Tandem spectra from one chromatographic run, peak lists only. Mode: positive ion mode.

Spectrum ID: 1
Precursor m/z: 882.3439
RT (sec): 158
207.1107 (13)
227.1035 (22)
235.1041 (16)
284.1241 (10)
371.1563 (20)
407.1526 (10)
458.1923 (23)
476.1959 (100)
477.1991 (24)
633.2457 (23)
690.2686 (13)
777.2988 (16)
864.3261 (12)
882.3483 (77)
END

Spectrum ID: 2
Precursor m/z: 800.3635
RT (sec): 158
133.0609 (23)
169.0960 (26)
183.1108 (25)
201.1228 (92)
211.1043 (24)
229.1174 (100)
230.1185 (26)
301.1492 (93)
310.1740 (30)
328.1842 (26)
358.1581 (23)
686.3139 (19)
700.3395 (23)
800.3658 (19)
END

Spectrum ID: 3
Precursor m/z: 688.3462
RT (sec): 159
102.0536 (24)
114.0522 (22)
129.1008 (29)
155.0808 (18)
201.1197 (19)
218.1470 (39)
229.0817 (39)
245.0750 (76)
330.1255 (24)
331.2286 (19)
358.1237 (94)
471.2083 (29)
472.2082 (18)
688.3442 (100)
END

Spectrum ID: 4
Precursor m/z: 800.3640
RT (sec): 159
133.0600 (16)
183.1123 (34)
201.1224 (100)
211.1065 (29)
229.1185 (78)
301.1473 (93)
328.1868 (26)
358.1628 (19)
359.1569 (17)
372.1905 (16)
457.2264 (21)
568.2726 (15)
797.3303 (14)
800.3615 (17)
END

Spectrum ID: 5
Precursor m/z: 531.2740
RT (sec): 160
129.1031 (66)
136.0746 (22)
171.0713 (20)
171.1092 (23)
183.1123 (23)
185.0925 (25)
200.1387 (19)
201.1221 (25)
226.1132 (19)
229.1127 (25)
229.1529 (100)
244.1218 (20)
259.0872 (18)
316.1871 (25)
END

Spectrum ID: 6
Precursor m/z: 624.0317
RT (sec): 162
393.9683 (2)
455.9850 (3)
475.9922 (2)
477.9876 (5)
540.0053 (11)
558.0149 (4)
622.0284 (100)
624.0330 (2)
END

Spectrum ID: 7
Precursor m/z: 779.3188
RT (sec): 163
102.0522 (31)
199.1051 (29)
227.1018 (46)
241.0775 (26)
320.1221 (33)
442.1969 (27)
460.2025 (100)
461.2000 (27)
575.2366 (29)
590.2773 (29)
690.2638 (32)
776.4218 (28)
777.3967 (29)
779.3168 (73)
END

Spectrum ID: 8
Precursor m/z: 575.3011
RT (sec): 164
116.0719 (13)
129.1015 (18)
185.1640 (100)
187.1065 (15)
189.0860 (19)
213.1575 (24)
217.0812 (25)
234.1445 (40)
290.0951 (23)
304.1124 (19)
333.2135 (18)
373.1384 (13)
432.2824 (17)
506.1691 (17)
END

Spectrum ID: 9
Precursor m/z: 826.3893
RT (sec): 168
169.0985 (34)
187.1073 (56)
240.1321 (62)
241.0794 (31)
242.1138 (20)
258.1482 (18)
259.0930 (27)
311.1751 (18)
330.1280 (100)
401.1645 (98)
403.1722 (18)
426.2349 (75)
569.2618 (30)
640.2888 (37)
END

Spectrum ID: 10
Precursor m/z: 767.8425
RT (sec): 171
129.1024 (40)
158.0924 (62)
186.0839 (86)
187.1078 (44)
200.1017 (100)
201.0871 (73)
216.0968 (94)
218.1126 (51)
288.1199 (86)
305.1460 (59)
556.3068 (41)
566.2389 (51)
615.7696 (44)
685.3609 (56)
END

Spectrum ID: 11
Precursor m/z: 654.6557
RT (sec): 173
129.1023 (81)
143.0828 (54)
155.0807 (69)
169.0914 (65)
175.1185 (54)
226.1176 (70)
255.1418 (70)
361.7046 (89)
476.2228 (60)
486.2293 (53)
497.2792 (67)
542.2381 (96)
554.3025 (66)
652.2891 (100)
END

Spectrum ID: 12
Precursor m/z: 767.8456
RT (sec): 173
126.0869 (28)
129.1022 (36)
158.0903 (33)
186.0861 (53)
200.1041 (52)
201.0846 (100)
216.0983 (80)
218.1129 (49)
243.1345 (29)
274.1132 (38)
288.1166 (39)
315.1292 (51)
622.0193 (29)
765.3819 (47)
END

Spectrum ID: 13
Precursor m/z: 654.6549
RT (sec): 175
129.1030 (46)
136.0717 (30)
155.0783 (61)
226.1183 (30)
244.1697 (29)
255.1415 (33)
258.1404 (28)
390.2031 (37)
390.7105 (29)
421.1916 (29)
497.2763 (43)
555.3074 (50)
616.2605 (36)
652.2856 (100)
END

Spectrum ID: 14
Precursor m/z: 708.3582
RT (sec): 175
129.1019 (100)
130.1043 (23)
187.0689 (24)
215.1365 (36)
216.1360 (29)
217.0817 (23)
226.1175 (25)
230.1116 (23)
231.0986 (27)
240.1355 (33)
258.1073 (37)
313.1871 (33)
342.1310 (46)
585.3077 (27)
END

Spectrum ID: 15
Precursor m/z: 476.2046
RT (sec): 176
110.0707 (76)
116.0716 (45)
129.1022 (45)
136.0768 (78)
173.1275 (60)
175.1175 (100)
181.0937 (40)
187.1414 (52)
201.1218 (39)
219.0255 (67)
229.0090 (39)
258.1446 (48)
304.1575 (42)
403.2267 (90)
END

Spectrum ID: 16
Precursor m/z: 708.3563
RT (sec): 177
129.1018 (100)
183.1480 (31)
187.0690 (24)
195.0759 (24)
203.1012 (24)
217.0826 (23)
226.1165 (26)
231.0981 (23)
240.1301 (32)
241.0770 (22)
345.1740 (47)
442.2293 (31)
480.2416 (27)
571.3172 (23)
END

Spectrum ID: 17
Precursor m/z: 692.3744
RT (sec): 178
141.1012 (31)
169.0965 (79)
213.0865 (33)
240.1327 (99)
241.0798 (36)
259.0909 (15)
275.2065 (16)
311.1700 (19)
342.1288 (100)
343.1316 (15)
360.1404 (20)
408.2223 (25)
413.1637 (31)
479.2603 (17)
END

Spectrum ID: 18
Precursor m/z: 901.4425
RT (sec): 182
129.1025 (33)
203.1028 (36)
230.1144 (17)
231.0947 (45)
258.1053 (23)
313.1853 (20)
442.2256 (15)
507.2611 (14)
823.4175 (32)
823.9061 (15)
830.8915 (15)
831.3751 (24)
832.3927 (16)
901.4465 (100)
END

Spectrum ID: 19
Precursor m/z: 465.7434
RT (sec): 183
110.0712 (67)
120.0817 (94)
129.1016 (100)
136.0765 (64)
143.1175 (83)
166.0903 (48)
175.1176 (58)
188.0998 (41)
199.1049 (40)
202.0818 (73)
215.1357 (40)
226.1192 (43)
238.1194 (48)
360.1941 (49)
END

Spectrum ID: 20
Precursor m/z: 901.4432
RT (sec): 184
129.1026 (44)
187.0698 (22)
203.1032 (23)
231.0946 (29)
240.1346 (19)
313.1870 (23)
416.6938 (14)
748.3600 (14)
823.4110 (39)
823.9130 (38)
824.9270 (15)
830.9101 (14)
831.3864 (28)
901.4457 (100)
END

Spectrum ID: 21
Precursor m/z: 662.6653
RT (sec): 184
125.0701 (60)
129.1014 (97)
183.1493 (55)
185.0945 (48)
187.0702 (55)
195.0746 (56)
201.1217 (48)
212.1042 (59)
217.0822 (56)
240.1336 (48)
258.1488 (47)
266.1492 (100)
308.1589 (71)
325.1841 (76)
END

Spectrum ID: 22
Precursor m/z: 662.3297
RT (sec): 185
129.1026 (100)
169.0974 (62)
184.1083 (47)
185.0921 (52)
187.0679 (44)
195.0747 (76)
212.0999 (76)
213.0849 (43)
217.0796 (55)
231.0909 (45)
258.1052 (71)
266.1510 (43)
308.1594 (61)
660.3391 (51)
END

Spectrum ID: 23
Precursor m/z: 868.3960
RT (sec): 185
185.0925 (53)
189.1252 (21)
196.0602 (25)
213.0872 (100)
283.1776 (21)
326.1688 (27)
327.1257 (23)
454.2292 (41)
460.1991 (49)
655.3022 (22)
843.4211 (42)
844.4075 (21)
866.3483 (43)
868.3965 (71)
END

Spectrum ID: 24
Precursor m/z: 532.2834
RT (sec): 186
110.0685 (54)
129.1024 (88)
147.1113 (100)
155.0800 (45)
169.0974 (53)
183.1481 (55)
187.1420 (56)
201.1223 (60)
211.1446 (49)
213.0818 (54)
215.1349 (45)
240.1372 (51)
244.1665 (62)
532.2833 (45)
END

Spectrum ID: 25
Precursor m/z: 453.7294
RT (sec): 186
120.0780 (26)
129.1024 (100)
136.0751 (68)
143.1163 (23)
147.1110 (30)
158.0948 (31)
171.1101 (35)
173.1273 (24)
201.1218 (27)
240.1364 (24)
244.1649 (65)
284.1231 (36)
398.1585 (24)
442.2776 (29)
END

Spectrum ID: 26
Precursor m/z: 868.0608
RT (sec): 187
129.1014 (64)
183.1481 (29)
185.0894 (79)
213.0857 (100)
227.0646 (31)
227.1042 (30)
326.1697 (50)
373.1639 (34)
454.2254 (40)
460.2010 (54)
726.3539 (36)
843.4175 (47)
866.3571 (36)
868.0597 (88)
END

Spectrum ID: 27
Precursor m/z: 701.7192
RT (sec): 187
141.1007 (43)
169.0960 (100)
195.0742 (30)
213.0852 (39)
240.1335 (95)
241.0804 (32)
259.0905 (21)
311.1690 (27)
342.1282 (92)
343.1314 (30)
360.1378 (23)
408.2199 (20)
413.1646 (65)
479.2584 (21)
END

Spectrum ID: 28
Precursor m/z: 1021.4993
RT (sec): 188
185.1642 (24)
217.0773 (25)
325.1571 (31)
389.1645 (35)
488.2311 (24)
605.2471 (37)
701.3232 (31)
718.3267 (31)
719.3233 (35)
817.3940 (81)
898.4501 (24)
916.4601 (49)
917.4533 (32)
1021.5002 (100)
END

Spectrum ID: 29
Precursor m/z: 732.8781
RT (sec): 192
155.0810 (62)
169.1312 (79)
175.1203 (65)
215.1390 (43)
226.1196 (49)
258.1071 (37)
274.1034 (38)
382.2057 (37)
453.2361 (44)
511.2622 (38)
528.2880 (100)
575.8201 (44)
627.3508 (43)
732.8806 (60)
END

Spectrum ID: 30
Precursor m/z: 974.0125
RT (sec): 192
169.0946 (31)
240.1329 (45)
241.0813 (18)
259.0882 (19)
342.1276 (70)
360.1397 (26)
413.1645 (71)
414.1698 (23)
431.1751 (66)
479.2590 (18)
638.8624 (19)
758.4291 (27)
758.9240 (23)
974.0130 (100)
END

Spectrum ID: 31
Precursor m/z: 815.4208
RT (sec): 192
241.0824 (83)
286.1385 (49)
297.1822 (46)
300.1526 (73)
342.1313 (64)
357.1749 (70)
371.1910 (78)
428.2059 (56)
442.2306 (54)
470.2610 (100)
556.2745 (52)
726.3774 (47)
813.4235 (45)
815.4183 (90)
END

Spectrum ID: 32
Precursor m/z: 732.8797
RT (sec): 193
129.1008 (67)
155.0818 (85)
169.1323 (74)
173.0951 (70)
215.1398 (68)
226.1155 (82)
254.1503 (100)
255.1494 (70)
398.1418 (64)
486.1818 (71)
504.1876 (76)
528.2841 (78)
575.8203 (72)
617.2754 (70)
END

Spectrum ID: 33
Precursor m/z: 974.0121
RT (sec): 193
169.0978 (40)
240.1316 (87)
342.1280 (69)
343.1303 (30)
360.1369 (83)
413.1669 (100)
431.1750 (43)
638.8674 (34)
639.3639 (27)
670.2932 (26)
758.4433 (36)
758.9302 (53)
759.4399 (30)
974.0132 (78)
END

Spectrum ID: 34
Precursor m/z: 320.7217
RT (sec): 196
116.0678 (7)
129.1019 (24)
130.0845 (34)
143.1171 (51)
144.1199 (9)
147.1124 (64)
159.0894 (7)
185.1649 (10)
199.1784 (18)
209.1275 (9)
226.1530 (16)
227.1676 (11)
244.1645 (100)
245.1691 (15)
END

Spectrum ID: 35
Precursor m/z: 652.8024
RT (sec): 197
129.1021 (100)
130.0879 (20)
199.1065 (25)
213.0868 (34)
226.1186 (38)
229.0921 (29)
244.1281 (20)
258.1426 (30)
276.1534 (19)
314.1737 (30)
342.1750 (19)
344.1291 (19)
415.1642 (22)
652.8027 (54)
END

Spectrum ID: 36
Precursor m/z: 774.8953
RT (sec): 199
169.0980 (29)
240.1314 (20)
242.1128 (51)
255.0616 (22)
342.1266 (100)
360.1410 (30)
370.1697 (24)
413.1666 (44)
414.1700 (19)
431.1742 (23)
472.2735 (25)
559.8098 (20)
640.3643 (22)
713.8516 (34)
END

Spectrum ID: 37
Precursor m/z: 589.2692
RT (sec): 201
129.1021 (9)
157.1320 (100)
158.1351 (7)
159.1136 (6)
183.1483 (6)
185.1274 (39)
185.1646 (9)
186.1294 (8)
187.1403 (7)
215.1362 (8)
228.1321 (10)
255.0623 (6)
272.1679 (16)
357.1745 (7)
END

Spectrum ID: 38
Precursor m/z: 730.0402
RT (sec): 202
129.1004 (27)
143.1194 (20)
226.1189 (25)
227.0632 (37)
245.0745 (23)
248.1610 (16)
255.0631 (17)
288.1168 (18)
316.1114 (100)
329.1927 (55)
387.1478 (83)
655.3265 (17)
684.3306 (16)
722.3846 (16)
END

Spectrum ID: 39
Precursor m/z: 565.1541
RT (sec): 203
177.0538 (27)
295.0579 (27)
325.0692 (55)
337.0699 (35)
349.0705 (30)
379.0816 (100)
380.0817 (31)
391.0804 (67)
409.0899 (81)
427.0985 (56)
457.1049 (27)
481.1096 (33)
493.1097 (39)
511.1198 (43)
END

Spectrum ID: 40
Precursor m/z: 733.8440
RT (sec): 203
129.1028 (9)
159.0736 (11)
226.1153 (12)
227.0653 (32)
245.0763 (26)
288.1174 (22)
316.1127 (100)
316.1860 (9)
317.1184 (13)
349.2061 (17)
387.1491 (40)
388.1541 (13)
486.2133 (13)
678.3696 (10)
END

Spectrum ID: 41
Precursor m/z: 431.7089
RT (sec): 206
110.0698 (97)
120.0806 (70)
129.1016 (100)
130.0843 (63)
136.0746 (48)
143.1134 (44)
155.0850 (55)
166.0842 (41)
173.1276 (61)
199.1061 (43)
201.1198 (46)
226.1168 (54)
227.1025 (72)
272.1829 (47)
END

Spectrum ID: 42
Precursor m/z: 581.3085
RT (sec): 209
102.0570 (40)
104.0502 (34)
110.0697 (38)
120.0802 (51)
129.1015 (100)
155.0805 (49)
173.1286 (46)
211.1393 (48)
215.1387 (39)
254.1512 (63)
258.1453 (64)
285.0756 (48)
466.2611 (34)
581.3067 (43)
END

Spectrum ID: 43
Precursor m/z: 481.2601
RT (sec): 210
110.0717 (16)
120.0812 (17)
129.1014 (16)
136.0773 (11)
156.0767 (7)
157.0997 (7)
175.1150 (16)
183.1145 (9)
201.1214 (6)
215.1388 (9)
226.0778 (7)
229.1551 (7)
284.1503 (7)
481.2594 (100)
END

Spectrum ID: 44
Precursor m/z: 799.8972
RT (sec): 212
120.0802 (77)
171.0744 (79)
269.1246 (72)
284.1581 (47)
287.1333 (46)
312.1626 (59)
321.1255 (46)
340.1623 (52)
355.1947 (55)
358.1697 (73)
425.2154 (47)
621.3166 (84)
621.8179 (65)
759.3782 (100)
END

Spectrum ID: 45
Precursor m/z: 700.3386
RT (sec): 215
129.1033 (48)
155.0793 (57)
159.1114 (81)
174.0575 (41)
187.1076 (74)
201.1222 (41)
229.1185 (45)
244.1653 (39)
245.0767 (46)
252.1384 (44)
351.2030 (49)
359.1983 (100)
429.2024 (39)
431.1726 (94)
END

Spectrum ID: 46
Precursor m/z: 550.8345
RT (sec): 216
110.0691 (47)
120.0777 (63)
129.1019 (100)
175.1203 (49)
183.1471 (33)
185.0900 (32)
185.1287 (37)
186.0877 (35)
187.0689 (34)
199.0758 (31)
211.1443 (31)
215.1396 (34)
227.1019 (35)
231.1131 (35)
END

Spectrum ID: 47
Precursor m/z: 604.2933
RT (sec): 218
120.0792 (14)
129.1012 (33)
157.1318 (100)
159.0882 (15)
171.0749 (41)
185.1272 (98)
185.1636 (23)
213.1557 (22)
215.1388 (20)
250.1202 (19)
284.1951 (38)
414.2349 (26)
438.1794 (23)
509.7496 (16)
END

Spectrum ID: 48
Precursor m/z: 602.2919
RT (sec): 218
129.1016 (35)
136.0751 (16)
152.0348 (15)
157.1326 (100)
171.0771 (28)
185.1281 (94)
185.1646 (40)
186.0876 (16)
213.1589 (18)
250.1233 (25)
270.1443 (28)
414.2339 (30)
438.1901 (18)
510.2471 (18)
END

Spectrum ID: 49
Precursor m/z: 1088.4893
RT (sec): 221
129.1014 (7)
219.0512 (6)
226.1197 (6)
344.1261 (12)
427.2021 (6)
530.1933 (13)
569.2541 (7)
643.2773 (9)
700.2960 (8)
732.3209 (14)
858.3579 (7)
886.3614 (7)
999.4296 (9)
1088.4948 (100)
END

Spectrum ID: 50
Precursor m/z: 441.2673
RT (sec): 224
110.0706 (98)
120.0806 (100)
129.1016 (77)
136.0771 (43)
147.0432 (82)
167.0774 (50)
173.1293 (44)
175.1155 (60)
183.1469 (59)
201.1217 (91)
206.1165 (69)
229.1536 (44)
245.1149 (45)
294.2163 (46)
END

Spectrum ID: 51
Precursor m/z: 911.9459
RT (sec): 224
227.0639 (25)
245.0759 (21)
260.1933 (16)
288.1186 (19)
316.1126 (97)
317.1142 (20)
375.2231 (9)
387.1492 (100)
388.1536 (22)
486.2182 (26)
503.3185 (9)
705.4178 (12)
718.8755 (8)
911.9453 (94)
END

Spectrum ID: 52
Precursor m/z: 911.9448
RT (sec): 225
129.1018 (10)
227.0663 (21)
245.0755 (16)
260.1956 (15)
261.2040 (7)
288.1178 (17)
316.1134 (100)
317.1172 (17)
387.1506 (66)
388.1497 (19)
486.2165 (14)
487.2159 (7)
902.9255 (10)
911.9449 (78)
END

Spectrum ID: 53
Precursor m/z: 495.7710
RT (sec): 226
110.0713 (84)
120.0805 (66)
129.1011 (100)
136.0741 (73)
158.0962 (42)
169.1326 (83)
173.1280 (65)
197.1286 (71)
199.1045 (48)
200.1347 (42)
201.1233 (38)
212.1029 (41)
272.1599 (46)
361.1844 (38)
END

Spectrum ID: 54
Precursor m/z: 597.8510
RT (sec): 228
129.1019 (49)
147.0431 (32)
181.0484 (39)
183.1468 (49)
195.1119 (32)
200.1391 (100)
211.1416 (47)
282.1665 (38)
325.1831 (51)
330.6916 (50)
379.2211 (84)
379.7196 (81)
466.2710 (38)
563.3260 (58)
END

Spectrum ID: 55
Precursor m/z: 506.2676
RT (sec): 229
110.0718 (54)
129.1016 (100)
136.0754 (86)
155.0818 (45)
159.0886 (45)
159.1109 (41)
175.1183 (35)
185.1259 (34)
187.1441 (33)
201.1225 (42)
240.1309 (46)
243.1309 (36)
244.1304 (42)
251.0882 (39)
END

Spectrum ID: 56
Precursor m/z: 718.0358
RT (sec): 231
129.1015 (100)
130.1037 (18)
147.1133 (15)
159.1137 (18)
185.0903 (23)
198.1205 (15)
213.0857 (30)
226.1169 (57)
240.1303 (18)
244.1280 (21)
297.1530 (22)
396.2246 (17)
575.8204 (15)
718.0314 (58)
END

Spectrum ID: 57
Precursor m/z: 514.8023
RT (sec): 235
104.0518 (38)
120.0802 (96)
121.0827 (59)
129.1034 (76)
136.0747 (54)
144.0642 (47)
155.0802 (44)
229.1548 (100)
242.1462 (39)
248.1566 (67)
251.1188 (71)
271.0580 (71)
446.2623 (59)
459.2577 (39)
END

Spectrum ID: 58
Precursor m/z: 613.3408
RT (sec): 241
118.0870 (42)
129.1011 (55)
172.1063 (26)
189.1221 (65)
200.1025 (26)
212.1017 (88)
215.1349 (30)
280.1657 (28)
299.1690 (28)
327.1252 (35)
470.2969 (51)
567.3148 (36)
585.3176 (100)
586.3252 (37)
END

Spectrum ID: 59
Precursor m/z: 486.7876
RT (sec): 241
110.0697 (48)
129.1031 (45)
130.0847 (60)
140.0696 (100)
147.1131 (80)
157.1329 (93)
173.0900 (54)
184.1070 (52)
185.0935 (47)
185.1268 (67)
201.0852 (71)
246.1784 (53)
314.1688 (79)
396.2208 (38)
END

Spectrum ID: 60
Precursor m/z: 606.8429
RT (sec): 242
110.0690 (60)
129.1007 (100)
133.0605 (54)
136.0731 (50)
183.1088 (44)
183.1513 (42)
187.1420 (46)
201.1230 (70)
223.1538 (44)
226.1142 (57)
228.1324 (55)
243.1323 (52)
271.0620 (46)
425.2236 (44)
END

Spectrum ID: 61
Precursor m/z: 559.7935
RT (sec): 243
120.0822 (88)
129.1021 (100)
131.0820 (98)
136.0755 (74)
159.0807 (85)
162.0531 (83)
171.1140 (55)
197.1261 (59)
201.1232 (56)
240.1298 (77)
258.1418 (72)
275.1730 (53)
297.1559 (66)
445.2787 (88)
END

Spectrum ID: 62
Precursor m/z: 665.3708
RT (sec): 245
110.0714 (51)
129.1005 (75)
136.0755 (52)
147.0754 (46)
157.0978 (39)
201.1219 (100)
217.0820 (33)
217.1318 (36)
229.1162 (62)
255.0662 (94)
258.1401 (36)
326.1627 (36)
357.1993 (43)
622.0267 (42)
END

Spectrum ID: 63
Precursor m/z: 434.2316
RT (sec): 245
102.0543 (6)
110.0732 (8)
120.0789 (10)
129.1011 (11)
147.0437 (8)
169.1326 (10)
175.1155 (10)
204.1016 (9)
226.1155 (6)
271.0593 (100)
272.0609 (10)
273.0667 (6)
281.1582 (6)
345.2236 (7)
END

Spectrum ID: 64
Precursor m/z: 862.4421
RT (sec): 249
129.1003 (5)
136.0745 (4)
175.1175 (4)
212.1025 (4)
227.1083 (4)
255.0642 (6)
302.1483 (5)
357.1789 (5)
401.1688 (4)
408.2396 (4)
413.1863 (9)
662.3442 (4)
688.3787 (4)
862.4421 (100)
END

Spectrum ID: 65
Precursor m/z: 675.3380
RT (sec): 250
104.0541 (26)
110.0718 (18)
120.0794 (24)
129.1019 (100)
171.0750 (22)
187.1391 (22)
201.1208 (20)
213.0858 (34)
226.1162 (27)
244.1251 (27)
302.1187 (27)
344.1286 (19)
345.1833 (23)
675.3373 (25)
END

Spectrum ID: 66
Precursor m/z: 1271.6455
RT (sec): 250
204.0863 (32)
255.0640 (32)
384.2052 (24)
386.2141 (21)
612.2953 (21)
626.2936 (20)
687.2200 (24)
725.3820 (25)
740.3922 (25)
757.4109 (46)
840.4092 (38)
968.4646 (21)
1270.0548 (23)
1271.6387 (100)
END

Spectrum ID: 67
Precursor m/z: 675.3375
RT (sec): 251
120.0796 (55)
129.1018 (100)
143.1140 (33)
185.1330 (37)
187.1068 (40)
209.0889 (31)
213.0857 (65)
215.1392 (43)
240.1342 (33)
260.1948 (36)
316.1505 (39)
327.1686 (31)
429.2533 (30)
675.3357 (38)
END

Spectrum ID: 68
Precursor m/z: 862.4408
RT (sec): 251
129.1025 (16)
136.0731 (16)
217.1273 (12)
226.1149 (11)
240.0864 (10)
255.0684 (14)
330.1610 (10)
332.1292 (10)
356.1583 (13)
357.1734 (18)
413.1817 (14)
480.2015 (11)
584.3452 (10)
862.4404 (100)
END

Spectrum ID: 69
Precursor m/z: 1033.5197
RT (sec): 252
215.1393 (22)
314.1691 (20)
331.0783 (60)
397.2072 (34)
415.2188 (35)
435.1895 (100)
486.2539 (34)
506.2257 (57)
507.2271 (21)
528.3023 (29)
581.3288 (29)
599.3362 (63)
600.3403 (29)
1033.5133 (31)
END

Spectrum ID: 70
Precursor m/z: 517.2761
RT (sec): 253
110.0697 (55)
120.0801 (66)
129.1025 (100)
150.0572 (57)
173.1277 (70)
185.0913 (53)
187.1062 (77)
197.1278 (61)
201.1232 (51)
213.0868 (59)
215.1376 (80)
301.1819 (77)
326.1643 (56)
427.1752 (52)
END

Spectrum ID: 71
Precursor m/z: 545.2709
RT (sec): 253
110.0710 (100)
120.0793 (32)
129.1008 (68)
136.0776 (23)
159.0863 (24)
169.0932 (23)
171.1131 (21)
185.0913 (28)
186.1239 (19)
187.1061 (24)
211.1418 (23)
244.1649 (24)
267.1108 (21)
341.2158 (27)
END

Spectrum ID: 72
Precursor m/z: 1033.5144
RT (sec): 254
177.0535 (24)
255.0639 (21)
331.0786 (82)
397.2101 (45)
415.2155 (24)
435.1899 (100)
436.1967 (25)
468.2451 (38)
486.2491 (33)
506.2269 (47)
510.2900 (26)
528.3018 (33)
599.3364 (57)
1033.5072 (60)
END

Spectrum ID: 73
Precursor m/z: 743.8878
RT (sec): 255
181.0992 (43)
199.1063 (57)
215.1380 (100)
216.0970 (54)
228.1299 (43)
233.1499 (49)
243.1068 (41)
329.1811 (72)
330.1668 (45)
426.2325 (41)
527.2731 (39)
658.3737 (85)
659.3756 (40)
716.3149 (58)
END

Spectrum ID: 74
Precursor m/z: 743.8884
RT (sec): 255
120.0799 (49)
129.1010 (93)
132.1013 (51)
181.0965 (58)
188.1023 (64)
198.0874 (51)
199.1043 (62)
215.1379 (49)
216.0967 (87)
233.1492 (100)
243.1062 (79)
329.1801 (86)
426.2364 (49)
658.3703 (59)
END

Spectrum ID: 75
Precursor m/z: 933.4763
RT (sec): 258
110.0725 (4)
129.1047 (4)
146.0650 (4)
147.0722 (4)
177.0503 (7)
217.0997 (4)
245.0934 (5)
358.1840 (5)
484.2311 (5)
485.2137 (5)
576.2888 (4)
615.3259 (4)
708.3532 (4)
933.4784 (100)
END

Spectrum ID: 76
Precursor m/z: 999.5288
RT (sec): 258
129.1006 (42)
159.0887 (36)
274.1044 (46)
294.1789 (18)
387.1497 (30)
438.2279 (20)
573.2269 (19)
630.2451 (40)
749.3838 (17)
767.3868 (19)
768.3884 (24)
862.4687 (20)
880.4709 (33)
999.5262 (100)
END

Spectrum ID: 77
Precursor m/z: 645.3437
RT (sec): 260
110.0716 (21)
120.0791 (38)
129.1016 (41)
153.1001 (47)
155.0799 (22)
187.1435 (23)
201.1056 (100)
229.1002 (94)
233.1589 (29)
251.1201 (46)
255.1436 (25)
272.1697 (33)
376.1679 (58)
645.3481 (33)
END

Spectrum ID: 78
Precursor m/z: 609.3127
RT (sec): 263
110.0705 (76)
120.0807 (100)
129.1013 (69)
136.0753 (43)
156.0736 (75)
171.1117 (38)
173.1270 (44)
177.1021 (76)
180.1012 (38)
217.1178 (69)
255.1420 (36)
262.1199 (59)
301.0713 (70)
340.1601 (40)
END

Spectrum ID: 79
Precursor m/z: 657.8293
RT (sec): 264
129.1018 (71)
136.0759 (66)
141.0667 (48)
157.1332 (44)
169.1322 (50)
175.0367 (47)
185.1247 (43)
186.0870 (46)
201.1229 (100)
207.0643 (85)
215.1393 (42)
237.1237 (43)
242.1484 (54)
272.1607 (86)
END

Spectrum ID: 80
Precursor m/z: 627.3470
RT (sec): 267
120.0824 (69)
129.1022 (67)
141.1034 (68)
169.0958 (83)
177.1007 (69)
181.0957 (72)
198.1204 (60)
212.1014 (78)
226.1163 (100)
262.1195 (57)
297.1563 (70)
297.1902 (75)
325.1871 (79)
624.0267 (74)
END

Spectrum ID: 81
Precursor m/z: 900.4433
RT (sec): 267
187.1063 (29)
229.1542 (100)
242.1115 (56)
246.1442 (29)
255.0676 (34)
260.1248 (45)
318.1631 (49)
345.2108 (41)
361.1489 (44)
409.1904 (28)
456.2768 (30)
566.2393 (31)
783.4127 (32)
900.4530 (51)
END

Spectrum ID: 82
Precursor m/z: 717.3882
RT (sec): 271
129.1018 (38)
143.1155 (34)
159.0898 (41)
173.1255 (32)
177.0505 (29)
183.1496 (33)
185.0912 (27)
187.1051 (30)
197.1278 (35)
201.1178 (34)
244.1311 (31)
272.1613 (83)
299.1709 (100)
659.3435 (33)
END

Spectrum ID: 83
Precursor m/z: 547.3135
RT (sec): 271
120.0818 (79)
129.1004 (60)
136.0765 (58)
141.1010 (60)
159.0934 (58)
169.0975 (60)
173.1282 (100)
175.1159 (72)
187.1066 (60)
201.1234 (53)
215.1433 (65)
229.1511 (64)
298.1388 (60)
475.2581 (53)
END

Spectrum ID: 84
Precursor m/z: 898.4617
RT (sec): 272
204.0918 (24)
217.0810 (26)
229.1516 (100)
242.1087 (53)
244.1210 (27)
260.1239 (31)
261.1207 (27)
345.2159 (31)
373.2035 (38)
416.1864 (29)
519.2579 (29)
732.3229 (24)
896.4152 (24)
896.4603 (30)
END

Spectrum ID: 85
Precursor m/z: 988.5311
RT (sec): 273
130.0487 (53)
147.0745 (87)
183.1485 (62)
211.1421 (37)
215.1392 (25)
246.1465 (78)
310.2141 (25)
359.2322 (26)
369.1843 (30)
456.2784 (100)
457.2802 (57)
483.2224 (34)
509.3083 (39)
582.2811 (37)
END

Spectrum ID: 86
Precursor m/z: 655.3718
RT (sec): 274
110.0705 (48)
120.0798 (67)
129.1020 (45)
143.1157 (47)
147.0777 (100)
171.1137 (44)
184.1073 (42)
200.1351 (54)
212.1018 (51)
215.1318 (46)
297.1541 (60)
300.1572 (43)
325.1841 (69)
471.2560 (74)
END

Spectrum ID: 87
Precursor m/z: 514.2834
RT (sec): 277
110.0720 (31)
129.1014 (38)
143.0808 (34)
147.1131 (24)
173.1293 (45)
185.0919 (47)
187.1067 (34)
201.1218 (100)
213.0858 (90)
229.1176 (28)
271.0598 (89)
301.1873 (40)
429.2827 (27)
441.1960 (35)
END

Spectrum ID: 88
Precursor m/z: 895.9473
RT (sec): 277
207.0651 (30)
213.0845 (29)
223.1067 (81)
240.1359 (28)
243.1341 (31)
251.1031 (60)
271.0592 (82)
380.1447 (100)
381.1478 (42)
475.2201 (29)
610.3123 (29)
649.8425 (42)
689.3531 (47)
855.4470 (28)
END

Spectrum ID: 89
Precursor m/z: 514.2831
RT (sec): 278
110.0706 (30)
120.0793 (28)
129.1014 (47)
143.0811 (53)
173.1276 (48)
185.0917 (50)
187.1077 (31)
200.1389 (29)
201.1220 (100)
213.0857 (99)
229.1176 (39)
244.1638 (36)
271.0587 (41)
301.1868 (31)
END

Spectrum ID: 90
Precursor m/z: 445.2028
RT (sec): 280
110.0706 (7)
120.0803 (18)
136.0804 (8)
166.0678 (8)
167.0771 (7)
173.1288 (9)
213.0893 (7)
215.1396 (7)
269.0793 (100)
270.0826 (12)
271.0575 (11)
285.0692 (15)
333.0769 (29)
445.1996 (68)
END

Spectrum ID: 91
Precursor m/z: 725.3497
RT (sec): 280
127.0884 (9)
129.1021 (9)
136.0718 (18)
159.0910 (13)
185.0906 (11)
187.1039 (9)
211.1430 (9)
213.0858 (32)
266.1159 (13)
284.1227 (100)
285.1251 (17)
369.2189 (10)
397.2076 (22)
587.2980 (10)
END

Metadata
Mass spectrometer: maXis
Preparation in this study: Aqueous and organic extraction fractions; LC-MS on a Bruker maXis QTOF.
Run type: pooled QC
Dataset: Mouse dataset
